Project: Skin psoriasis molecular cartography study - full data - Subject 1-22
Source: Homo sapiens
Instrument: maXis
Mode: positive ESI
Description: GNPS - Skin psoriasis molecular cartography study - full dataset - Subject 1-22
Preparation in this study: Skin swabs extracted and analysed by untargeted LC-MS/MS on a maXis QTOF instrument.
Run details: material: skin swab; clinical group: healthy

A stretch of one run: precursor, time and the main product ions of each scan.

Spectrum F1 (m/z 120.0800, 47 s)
102.9685;0.113, 120.0782;1.000

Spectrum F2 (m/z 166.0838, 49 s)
120.0823;0.527, 125.9848;0.286, 143.9971;0.105, 149.0569;0.153, 162.0043;0.074, 166.0864;1.000

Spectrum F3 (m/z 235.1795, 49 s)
86.0941;0.088, 111.0471;0.112, 123.0847;0.052, 125.0348;0.088, 200.1372;0.105, 217.1065;0.112, 231.0900;0.053, 235.1774;1.000

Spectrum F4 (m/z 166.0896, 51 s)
84.9633;0.085, 103.0520;0.064, 120.0800;1.000, 121.0874;0.131, 124.0903;0.046, 125.9873;0.043, 143.9958;0.084, 149.0638;0.091, 162.0067;0.058, 163.0066;0.047

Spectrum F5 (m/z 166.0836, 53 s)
84.9612;0.073, 102.9714;0.142, 109.0630;0.096, 120.0795;1.000, 121.0810;0.058, 124.0857;0.075, 125.9790;0.057, 149.0644;0.175, 162.0154;0.124

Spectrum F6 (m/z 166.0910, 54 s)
106.0234;0.045, 120.0801;1.000, 120.8439;0.020, 120.9469;0.066, 121.0825;0.093, 125.9882;0.097, 143.9956;0.034, 149.0625;0.065, 150.0641;0.044, 154.9615;0.049, 162.0068;0.030

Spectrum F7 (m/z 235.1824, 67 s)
86.0940;0.218, 120.0821;0.418, 127.0742;0.445, 129.0535;0.609, 155.0683;0.391, 213.9231;0.227, 217.1023;1.000

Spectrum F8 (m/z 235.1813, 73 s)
86.1004;0.114, 154.0227;0.057, 167.9529;0.097, 186.9643;0.079, 192.9969;0.088, 208.1435;0.083, 211.9451;0.100, 212.9640;0.079, 235.1826;1.000

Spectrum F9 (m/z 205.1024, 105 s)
118.0648;0.055, 132.0787;0.039, 143.9975;0.054, 146.0580;0.101, 159.0861;0.030, 176.0242;0.054, 177.0064;0.055, 188.0712;1.000, 189.0788;0.097, 205.0986;0.272

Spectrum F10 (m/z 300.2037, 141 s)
134.1104;0.024, 169.9085;0.022, 238.9698;0.046, 239.1539;0.086, 251.0909;0.044, 265.1694;0.097, 276.2540;0.064, 283.1761;1.000, 284.1750;0.143

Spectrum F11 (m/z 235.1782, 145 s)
86.0987;0.157, 143.9914;0.040, 180.1003;0.079, 183.0669;0.049, 192.9440;0.040, 201.0079;0.038, 212.9715;0.047, 235.1807;1.000

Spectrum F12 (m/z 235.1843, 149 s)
86.0966;1.000, 87.1037;0.832, 141.0032;0.404, 157.0076;0.443, 212.0014;0.389, 212.9643;0.275, 217.0196;0.320, 217.1093;0.282, 219.0311;0.458

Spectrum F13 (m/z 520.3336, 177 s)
89.0607;0.109, 115.0783;0.076, 133.0840;0.202, 177.1091;0.141, 219.1337;0.079, 229.9187;0.180, 265.1719;0.109, 340.0998;0.071, 376.0992;0.066, 459.3002;0.072, 503.3021;1.000, 504.2997;0.081, 517.0226;0.086, 518.2731;0.091

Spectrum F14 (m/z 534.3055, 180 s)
99.0376;0.111, 103.0402;0.188, 119.0755;0.126, 133.0806;0.137, 135.0861;0.208, 207.1228;0.193, 221.1383;0.116, 245.0719;0.133, 279.1452;0.131, 283.1701;0.113, 476.9730;0.124, 517.2918;0.531, 519.0771;0.126, 534.3118;1.000

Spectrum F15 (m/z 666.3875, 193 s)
89.0582;0.065, 103.0404;0.104, 133.0829;0.091, 177.1151;0.105, 208.1229;0.067, 231.0663;0.055, 279.1455;0.125, 337.2211;0.059, 341.1681;0.060, 382.0711;0.051, 524.0533;0.051, 649.3505;0.080, 651.3677;0.060, 666.3879;1.000

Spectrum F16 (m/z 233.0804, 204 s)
111.1201;0.106, 134.9794;0.087, 175.0315;0.051, 178.0934;0.096, 194.9832;0.073, 233.0794;1.000

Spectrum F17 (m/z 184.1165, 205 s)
97.9677;0.146, 98.9686;0.226, 113.9611;0.153, 156.1362;0.115, 159.9688;0.056, 160.9664;0.194, 161.1016;0.580, 163.1144;0.340, 167.1057;0.153, 179.1125;0.170, 184.1151;1.000

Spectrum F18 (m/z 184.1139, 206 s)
87.0232;0.170, 107.0901;0.135, 113.9616;0.086, 125.0822;0.102, 141.9483;0.096, 142.9549;0.084, 153.0539;0.157, 156.1400;0.218, 159.9673;0.733, 161.0976;0.335, 162.0945;0.086, 163.1218;0.162, 179.1100;0.246, 184.1145;1.000

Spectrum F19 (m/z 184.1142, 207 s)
77.0065;0.273, 93.0679;0.223, 113.9688;0.204, 127.0966;0.154, 143.0853;0.208, 144.0873;0.254, 156.1438;0.277, 161.0963;0.350, 163.0040;0.161, 163.1188;0.169, 179.1020;0.461, 180.1248;0.173, 184.1122;1.000

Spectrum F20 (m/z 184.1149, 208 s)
83.0860;0.088, 97.9691;0.105, 127.0941;0.096, 148.0882;0.103, 156.1348;0.142, 159.9640;0.052, 161.1044;0.580, 162.1008;0.106, 163.1172;0.170, 179.1064;0.090, 181.1276;0.127, 184.1161;1.000

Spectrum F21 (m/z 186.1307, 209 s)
81.0153;0.100, 82.0741;0.117, 101.0447;0.079, 127.0835;0.142, 141.0547;0.130, 145.1010;0.107, 159.9682;0.075, 163.1146;1.000, 164.1177;0.157, 181.1234;0.295, 186.1313;0.548

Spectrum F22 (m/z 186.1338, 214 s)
89.0456;0.088, 97.9939;0.066, 121.1015;0.079, 134.1097;0.116, 145.1105;0.085, 158.0810;0.056, 162.0088;0.078, 163.1147;1.000, 164.1161;0.116, 168.0971;0.060, 170.9318;0.069, 181.1295;0.210, 182.1208;0.075, 186.1316;0.758

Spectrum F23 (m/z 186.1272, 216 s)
93.0415;0.072, 117.9750;0.068, 127.0953;0.196, 145.1064;0.190, 151.1123;0.067, 153.0951;0.108, 163.1134;0.761, 164.1129;0.036, 181.1244;0.381, 182.1288;0.053, 186.1310;1.000

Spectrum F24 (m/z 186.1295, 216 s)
75.0567;0.021, 77.0024;0.137, 127.0962;0.066, 163.1147;0.695, 164.1204;0.054, 177.0195;0.144, 179.0052;0.066, 181.1248;0.165, 182.1382;0.234, 186.1330;1.000

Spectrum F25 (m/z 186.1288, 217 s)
93.0353;0.018, 107.0473;0.057, 109.0673;0.068, 127.0961;0.076, 128.0947;0.023, 145.0992;0.110, 146.9624;0.061, 153.0572;0.056, 162.0936;0.051, 163.1138;0.627, 164.1158;0.189, 181.1242;0.242, 181.9483;0.042, 186.1301;1.000

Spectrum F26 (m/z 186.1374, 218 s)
111.0906;0.061, 112.9588;0.042, 128.1040;0.074, 145.1021;0.059, 146.1052;0.049, 163.1136;1.000, 164.1143;0.066, 169.1196;0.075, 181.0981;0.047, 181.1251;0.191, 181.9510;0.041, 182.1331;0.106

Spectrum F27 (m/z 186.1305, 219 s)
97.9899;0.064, 99.0615;0.062, 113.9647;0.060, 127.0941;0.130, 128.0969;0.066, 145.1016;0.063, 159.9594;0.047, 163.1147;1.000, 164.1185;0.064, 169.0883;0.050, 181.1245;0.213, 182.1305;0.049, 183.1236;0.046, 186.1305;0.376

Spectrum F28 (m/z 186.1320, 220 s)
84.9608;0.067, 95.0190;0.108, 99.0617;0.128, 127.0905;0.108, 145.1087;0.128, 162.0072;0.229, 163.1138;1.000, 164.1116;0.121, 167.1109;0.123, 170.0554;0.056, 170.0865;0.067, 181.1273;0.335, 181.9559;0.104, 186.1326;0.786

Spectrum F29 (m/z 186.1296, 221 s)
80.0202;0.091, 108.0467;0.062, 114.9724;0.098, 117.0764;0.079, 125.0350;0.075, 141.0921;0.094, 145.1043;0.148, 146.1013;0.083, 163.1139;0.894, 165.1141;0.082, 179.1073;0.069, 181.1253;0.568, 181.9472;0.168, 186.1306;1.000

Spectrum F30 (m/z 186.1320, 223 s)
84.9551;0.078, 88.0233;0.054, 102.9715;0.111, 127.0952;0.135, 135.0056;0.082, 145.1033;0.091, 162.9644;0.046, 163.0043;0.068, 163.1142;1.000, 164.1150;0.339, 169.1236;0.073, 180.9376;0.054, 181.1255;0.201, 186.1289;0.981

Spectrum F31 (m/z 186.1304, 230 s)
84.9556;0.054, 100.0641;0.030, 107.0504;0.034, 127.0957;0.166, 145.1049;0.186, 153.0139;0.066, 156.9570;0.025, 157.1015;0.036, 163.1138;0.959, 164.1202;0.056, 180.0172;0.048, 181.1254;0.415, 182.1263;0.044, 186.1316;1.000

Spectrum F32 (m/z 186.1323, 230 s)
82.9466;0.071, 89.0406;0.045, 103.0595;0.072, 107.0515;0.076, 127.0982;0.065, 143.0941;0.086, 146.1097;0.063, 161.0985;0.048, 163.1130;1.000, 167.1013;0.071, 168.0434;0.048, 169.1059;0.044, 181.1237;0.335, 186.1312;0.994

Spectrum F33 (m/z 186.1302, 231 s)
115.0594;0.063, 125.0935;0.044, 145.1020;0.091, 157.1314;0.037, 162.0977;0.086, 163.0800;0.038, 163.1144;1.000, 164.1151;0.171, 181.1270;0.451, 182.1234;0.058, 186.1281;0.829

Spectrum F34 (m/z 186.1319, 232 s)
75.0268;0.027, 77.0033;0.052, 100.9835;0.044, 107.0528;0.050, 127.0926;0.191, 145.1044;0.156, 163.1136;1.000, 164.1142;0.109, 181.0774;0.048, 181.1283;0.230, 182.1263;0.186, 186.1304;0.805

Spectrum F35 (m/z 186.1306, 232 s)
75.0251;0.106, 89.0435;0.049, 93.0327;0.030, 97.0660;0.065, 121.0704;0.050, 127.0904;0.044, 128.0970;0.104, 145.1043;0.070, 159.0079;0.042, 163.1164;1.000, 164.1195;0.127, 181.1248;0.571, 182.1235;0.132, 186.1305;0.436

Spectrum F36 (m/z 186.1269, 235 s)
89.0423;0.044, 113.0249;0.046, 117.0733;0.035, 118.9426;0.038, 127.0932;0.095, 129.9443;0.041, 143.0864;0.042, 145.1065;0.196, 162.0162;0.053, 162.1690;0.035, 163.1141;1.000, 164.1176;0.111, 181.1250;0.331, 186.1308;0.770

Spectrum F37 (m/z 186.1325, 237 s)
83.0903;0.076, 89.0402;0.129, 95.0138;0.045, 108.9543;0.049, 128.0967;0.052, 145.1031;0.330, 162.0109;0.064, 163.1146;1.000, 164.1120;0.067, 179.8274;0.037, 181.1240;0.525, 181.9483;0.043, 182.1227;0.052, 186.1348;0.958

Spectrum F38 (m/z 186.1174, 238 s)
89.0424;0.068, 93.0369;0.048, 109.0641;0.034, 121.0623;0.037, 128.0960;0.040, 145.1017;0.127, 162.9956;0.042, 163.0898;0.033, 163.1147;1.000, 164.1148;0.147, 165.1136;0.036, 177.0098;0.039, 181.1242;0.323, 182.1263;0.100

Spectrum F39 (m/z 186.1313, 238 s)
75.0259;0.034, 99.0613;0.084, 107.0565;0.036, 108.0565;0.038, 127.0965;0.067, 137.1284;0.034, 145.1019;0.080, 147.0819;0.033, 163.1132;0.979, 164.1170;0.078, 167.0629;0.043, 181.1266;0.353, 182.1421;0.034, 186.1303;1.000

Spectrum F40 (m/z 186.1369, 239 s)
99.0609;0.075, 121.0629;0.051, 127.0961;0.039, 135.0794;0.038, 145.1047;0.152, 163.0658;0.030, 163.1131;1.000, 164.1152;0.200, 165.1253;0.028, 181.1284;0.175, 182.1235;0.054

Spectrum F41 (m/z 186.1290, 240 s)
83.0859;0.034, 89.0400;0.086, 97.0298;0.029, 107.0503;0.040, 116.1173;0.048, 127.0974;0.180, 128.0928;0.050, 145.1029;0.123, 163.1167;1.000, 163.1438;0.032, 164.1132;0.069, 180.0159;0.032, 181.1265;0.315, 186.1304;0.921

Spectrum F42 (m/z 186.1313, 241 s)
89.0413;0.037, 95.0159;0.062, 107.0505;0.030, 127.0934;0.092, 143.9969;0.028, 145.1065;0.123, 147.0812;0.031, 162.0130;0.035, 163.1153;1.000, 164.1128;0.076, 167.1105;0.038, 181.1252;0.242, 182.1286;0.052, 186.1302;0.826

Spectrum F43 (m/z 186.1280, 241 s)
99.0597;0.040, 113.9635;0.048, 145.1048;0.184, 147.1058;0.057, 151.0758;0.051, 162.9657;0.042, 163.1149;1.000, 164.1150;0.067, 165.1024;0.048, 170.1918;0.052, 181.1254;0.280, 181.9437;0.072, 182.1277;0.039, 186.1313;0.979

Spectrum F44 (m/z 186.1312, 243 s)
93.0379;0.126, 127.0974;0.056, 128.0931;0.024, 144.9619;0.024, 145.1065;0.081, 154.0559;0.029, 163.1156;1.000, 164.1162;0.053, 181.1258;0.333, 182.1275;0.042, 183.1307;0.031, 186.1297;0.757

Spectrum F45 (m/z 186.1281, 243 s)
75.0260;0.029, 93.0358;0.039, 99.0611;0.037, 122.0682;0.036, 135.0110;0.030, 145.1033;0.181, 146.1037;0.034, 163.1153;1.000, 164.1152;0.057, 164.2027;0.029, 174.9717;0.036, 181.1257;0.287, 182.1266;0.079, 186.1305;0.718

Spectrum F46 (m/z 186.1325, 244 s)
89.0423;0.043, 99.0624;0.053, 111.0498;0.050, 119.9760;0.034, 127.0918;0.064, 145.1014;0.141, 147.0954;0.032, 163.1141;1.000, 164.1190;0.126, 165.1215;0.069, 167.1432;0.036, 181.1230;0.366, 182.1286;0.043, 186.1303;0.744

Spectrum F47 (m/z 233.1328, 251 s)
86.0967;0.157, 187.0022;0.117, 189.0668;0.136, 190.0798;0.171, 191.0829;0.121, 193.0863;0.167, 206.1050;0.207, 233.1329;1.000

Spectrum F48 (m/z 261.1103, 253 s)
166.1144;0.100, 214.2098;0.122, 219.9019;0.026, 222.0030;0.108, 238.1778;0.098, 261.1093;1.000

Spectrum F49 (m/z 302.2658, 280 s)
87.0636;0.099, 113.0574;0.101, 183.1736;0.199, 199.2177;0.110, 200.1981;0.115, 236.2331;0.115, 249.2183;0.112, 265.2341;0.095, 266.2454;1.000, 267.2457;0.294, 268.2275;0.126, 268.2553;0.128, 284.2569;0.170, 285.2601;0.240

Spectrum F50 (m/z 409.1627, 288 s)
113.0953;0.851, 179.0426;0.649, 186.8698;0.203, 216.0943;0.784, 233.0813;0.446, 238.9859;1.000, 279.0137;0.554, 286.8653;0.797, 362.0067;0.608, 383.1284;0.486, 393.3134;0.513

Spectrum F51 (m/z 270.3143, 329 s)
151.0526;0.048, 158.1883;0.129, 235.1630;0.057, 251.2253;0.021, 267.9974;0.015, 270.3180;1.000

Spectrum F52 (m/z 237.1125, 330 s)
86.0972;0.172, 91.0564;0.206, 98.9806;0.101, 119.0510;1.000, 120.0480;0.414, 197.9922;0.114, 218.0475;0.135, 235.1825;0.138, 237.1123;0.239

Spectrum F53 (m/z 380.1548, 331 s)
212.1230;0.159, 236.1864;0.201, 237.1262;0.190, 363.3271;0.169, 378.2830;0.201, 380.1518;1.000

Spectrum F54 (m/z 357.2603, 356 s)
107.0685;0.280, 108.0711;0.145, 157.1029;0.151, 188.0771;0.091, 269.2451;0.079, 269.8307;0.065, 275.2685;0.095, 282.1262;0.093, 295.2198;0.093, 297.1786;0.081, 330.1536;0.097, 332.3004;0.065, 355.3185;0.083, 357.2654;1.000

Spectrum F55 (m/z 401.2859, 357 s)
214.2152;0.035, 243.1200;0.029, 273.1840;0.038, 277.0980;0.048, 281.2619;0.057, 283.2772;0.030, 296.2930;0.199, 298.2988;0.039, 314.0021;0.035, 315.1910;0.036, 327.1824;0.042, 335.1593;0.038, 375.9468;0.034, 401.2812;1.000

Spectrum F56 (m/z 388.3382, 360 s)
119.0520;0.036, 132.1030;0.114, 142.0285;0.036, 153.0542;0.041, 181.1157;0.042, 182.0920;0.037, 197.0665;0.040, 203.0455;0.035, 269.2498;0.047, 283.2625;0.417, 284.2675;0.105, 326.2460;0.040, 326.3096;0.052, 388.3404;1.000

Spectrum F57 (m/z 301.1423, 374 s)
168.0838;0.120, 169.1247;0.138, 245.0678;0.055, 279.0623;0.109, 301.1379;1.000

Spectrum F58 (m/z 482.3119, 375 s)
81.0728;0.042, 89.0584;0.058, 102.0677;0.067, 115.0726;0.045, 147.1105;0.047, 159.0987;0.041, 164.1208;0.045, 221.1350;0.056, 283.2614;1.000, 284.2691;0.198, 294.0465;0.041, 402.3792;0.041, 437.2457;0.038, 482.3146;0.567

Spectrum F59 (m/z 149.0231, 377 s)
149.0237;1.000, 149.0558;0.168, 149.0869;0.188

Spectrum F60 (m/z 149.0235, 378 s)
148.0488;0.221, 148.0994;0.124, 149.0227;1.000, 149.1272;0.086

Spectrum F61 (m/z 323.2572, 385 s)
95.0895;0.072, 195.0724;0.054, 198.9834;0.126, 213.1675;0.138, 257.1246;0.083, 283.2630;0.149, 320.8046;0.052, 323.2547;1.000

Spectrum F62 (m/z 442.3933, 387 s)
87.0441;0.048, 103.0468;0.069, 115.0796;0.044, 175.0730;0.049, 220.1252;0.045, 246.0990;0.044, 265.1670;0.056, 287.2842;0.053, 309.2762;0.642, 310.2808;0.103, 311.2934;0.060, 323.2943;0.072, 351.2040;0.051, 442.3896;1.000

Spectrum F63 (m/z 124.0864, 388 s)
123.0569;0.085, 124.0348;0.247, 124.0881;1.000

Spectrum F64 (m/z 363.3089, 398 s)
85.1039;0.235, 89.0639;0.245, 91.0578;0.294, 98.9850;0.328, 165.0754;0.216, 177.1052;0.309, 195.1288;0.412, 213.2137;0.225, 257.2392;0.250, 281.1044;0.412, 301.2813;0.211, 305.2074;0.314, 361.3808;0.274, 363.3047;1.000

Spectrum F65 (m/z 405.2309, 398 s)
133.0874;0.092, 179.1189;0.082, 239.1629;0.136, 325.2695;1.000, 326.2774;0.275, 333.1926;0.090, 348.2215;0.052, 405.2368;0.061

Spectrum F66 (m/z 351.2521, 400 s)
131.0523;0.125, 204.9450;0.027, 229.8950;0.046, 244.2303;0.043, 331.3078;0.278, 335.2809;0.093, 351.2499;1.000

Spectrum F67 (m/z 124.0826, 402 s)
123.0831;0.126, 124.0385;0.196, 124.0878;1.000

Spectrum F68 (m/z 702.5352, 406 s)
133.0898;0.190, 175.0954;0.148, 177.1085;0.296, 179.1021;0.138, 179.1342;0.135, 184.0721;0.288, 328.1401;0.146, 470.3318;0.132, 470.9836;0.130, 503.3010;0.320, 556.3352;0.127, 685.5114;0.140, 700.4045;0.125, 702.5328;1.000

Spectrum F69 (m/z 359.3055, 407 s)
109.1003;0.117, 110.0929;0.129, 115.0344;0.101, 151.1405;0.105, 175.1488;0.188, 187.1537;0.131, 189.1609;0.289, 203.1761;0.107, 243.2146;0.115, 273.2512;0.137, 276.2180;0.103, 299.2688;0.388, 357.3272;0.178, 359.3015;1.000

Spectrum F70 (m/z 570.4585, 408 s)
96.0512;0.178, 133.0881;0.209, 177.1114;0.497, 191.1246;0.111, 221.1384;0.147, 223.1018;0.091, 283.1185;0.101, 307.1619;0.104, 371.2251;1.000, 372.2296;0.248, 524.7708;0.098, 553.4342;0.248, 554.4281;0.126, 570.4601;0.867

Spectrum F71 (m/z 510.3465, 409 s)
124.0820;0.056, 133.0844;0.159, 177.1091;0.083, 178.1171;0.044, 244.0867;0.053, 269.1821;0.046, 283.1806;0.055, 311.2939;1.000, 312.2934;0.240, 313.2945;0.056, 327.2027;0.443, 328.1985;0.079, 329.2066;0.048, 510.3458;0.904

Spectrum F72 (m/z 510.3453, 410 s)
133.0852;0.318, 149.1287;0.055, 177.1150;0.051, 227.1263;0.042, 239.1505;0.059, 259.2437;0.071, 288.1936;0.045, 311.2957;1.000, 312.3018;0.131, 327.2002;0.349, 328.2180;0.051, 329.2039;0.065, 430.4744;0.052, 510.3450;0.527

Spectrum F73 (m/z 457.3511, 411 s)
104.0436;0.221, 173.0924;0.166, 196.8581;0.142, 263.2385;0.241, 275.1001;0.212, 354.9330;0.108, 367.1666;0.166, 373.1873;0.096, 376.2019;0.102, 399.2067;0.093, 415.2456;0.125, 438.3596;0.096, 455.2777;0.134, 457.3498;1.000

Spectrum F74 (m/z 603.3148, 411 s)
89.0574;0.037, 115.1120;0.049, 211.0476;0.047, 221.1144;0.035, 230.1054;0.037, 241.0907;0.040, 246.0754;0.047, 265.1016;0.047, 307.1667;0.035, 483.3716;0.059, 484.3789;0.051, 523.3513;0.036, 537.0165;0.033, 603.3148;1.000

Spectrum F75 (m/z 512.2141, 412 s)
165.0904;0.158, 261.1483;0.190, 290.1688;0.207, 311.2939;0.126, 314.2869;0.239, 330.9331;0.158, 337.1985;0.149, 371.2685;0.141, 391.1561;0.141, 397.2722;0.167, 413.3199;0.129, 435.3716;0.598, 510.3427;0.198, 512.2145;1.000

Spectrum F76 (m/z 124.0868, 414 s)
83.0603;0.120, 124.0855;1.000

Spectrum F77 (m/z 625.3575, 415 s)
226.9217;0.038, 229.9256;0.031, 246.9273;0.062, 270.9199;0.031, 274.9319;0.045, 331.9475;0.060, 352.9445;0.038, 391.9787;0.035, 393.9787;0.056, 541.0144;0.044, 545.4050;1.000, 546.4025;0.339, 622.0295;0.475, 623.0265;0.313

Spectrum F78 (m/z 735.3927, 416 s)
133.0872;0.026, 155.1015;0.021, 177.1146;0.021, 283.1753;0.022, 571.4159;0.029, 615.4439;0.076, 616.4382;0.040, 625.1070;0.020, 631.4379;0.026, 634.4495;0.025, 635.4600;0.022, 636.4542;0.039, 655.4340;0.022, 735.3909;1.000

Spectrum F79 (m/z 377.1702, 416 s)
95.0838;1.000, 134.0854;0.466, 210.0909;0.411, 262.9868;0.452, 276.1974;0.438, 375.3264;0.603

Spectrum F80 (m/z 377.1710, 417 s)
89.0600;0.220, 124.0911;0.162, 133.0887;0.206, 195.0177;0.165, 255.1350;0.187, 261.1780;0.052, 285.1748;0.137, 294.1323;0.110, 340.1769;0.113, 375.1524;0.093, 377.1713;1.000

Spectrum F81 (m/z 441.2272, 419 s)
95.0481;0.078, 117.0907;0.063, 151.0975;0.085, 182.1010;0.104, 297.1452;0.104, 297.2445;0.059, 324.2229;0.108, 373.2640;0.092, 421.3771;0.098, 422.3519;0.069, 439.2791;0.070, 439.3280;0.081, 439.3630;0.095, 441.2302;1.000

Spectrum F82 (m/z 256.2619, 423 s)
85.0969;1.000, 100.0676;0.381, 221.1045;0.397, 226.1332;0.746, 239.1275;0.650

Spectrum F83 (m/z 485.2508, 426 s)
81.0696;0.052, 133.0869;0.036, 195.1265;0.125, 307.1700;0.037, 309.2254;0.035, 319.1116;0.030, 356.8878;0.028, 375.1704;0.046, 386.2397;0.041, 405.3674;0.038, 444.2144;0.031, 467.2949;0.019, 469.1972;0.019, 485.2508;1.000

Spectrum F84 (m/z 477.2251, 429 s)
111.1191;0.150, 133.0825;0.179, 148.0452;0.101, 251.0490;0.393, 279.0646;0.148, 283.1743;0.316, 284.1770;0.088, 353.2639;0.102, 363.1719;0.215, 363.2253;0.078, 383.3101;0.126, 419.2384;0.201, 463.2716;0.116, 477.2255;1.000

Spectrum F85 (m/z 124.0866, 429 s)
124.0373;0.220, 124.0868;1.000, 124.2010;0.038, 124.3912;0.020

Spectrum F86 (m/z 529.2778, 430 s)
115.0717;0.049, 133.0855;0.116, 161.0599;0.062, 186.9469;0.045, 189.1612;0.061, 225.0673;0.059, 233.1310;0.051, 239.1479;0.059, 311.2993;0.041, 313.2216;0.047, 319.2194;0.055, 413.1935;0.060, 449.3756;0.044, 529.2776;1.000

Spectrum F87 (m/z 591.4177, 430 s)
115.0802;0.029, 117.0881;0.042, 159.0823;0.045, 167.0896;0.033, 259.1135;0.029, 275.2836;0.037, 307.2395;0.035, 411.3617;1.000, 412.3638;0.278, 429.3702;0.094, 430.3812;0.039, 515.3988;0.037, 589.4307;0.122, 591.4221;0.064

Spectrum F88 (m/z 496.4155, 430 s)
89.0609;0.192, 165.1255;0.159, 168.0399;0.576, 177.1112;0.214, 205.1178;0.199, 217.1948;0.181, 240.1111;0.174, 283.1773;1.000, 284.1743;0.192, 285.2801;0.145, 402.2163;0.217, 477.3567;0.159, 479.3794;0.283, 496.4209;0.196

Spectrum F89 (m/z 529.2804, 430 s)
177.1127;0.065, 193.1165;0.035, 268.1467;0.033, 320.2197;0.029, 327.2335;0.025, 330.6524;0.037, 409.3245;0.043, 426.2932;0.023, 426.3268;0.022, 450.3804;0.029, 465.3902;0.022, 526.3201;0.023, 527.2449;0.034, 529.2790;1.000

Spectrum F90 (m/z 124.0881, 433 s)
123.0932;0.199, 124.0354;0.263, 124.0867;1.000

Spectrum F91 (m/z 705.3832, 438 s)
99.0794;0.011, 108.0859;0.009, 177.1131;0.009, 239.0839;0.014, 311.2958;0.010, 361.2731;0.010, 585.4338;0.093, 586.4346;0.032, 603.4442;0.013, 604.4566;0.009, 606.4543;0.012, 625.4940;0.014, 626.4944;0.013, 705.3815;1.000
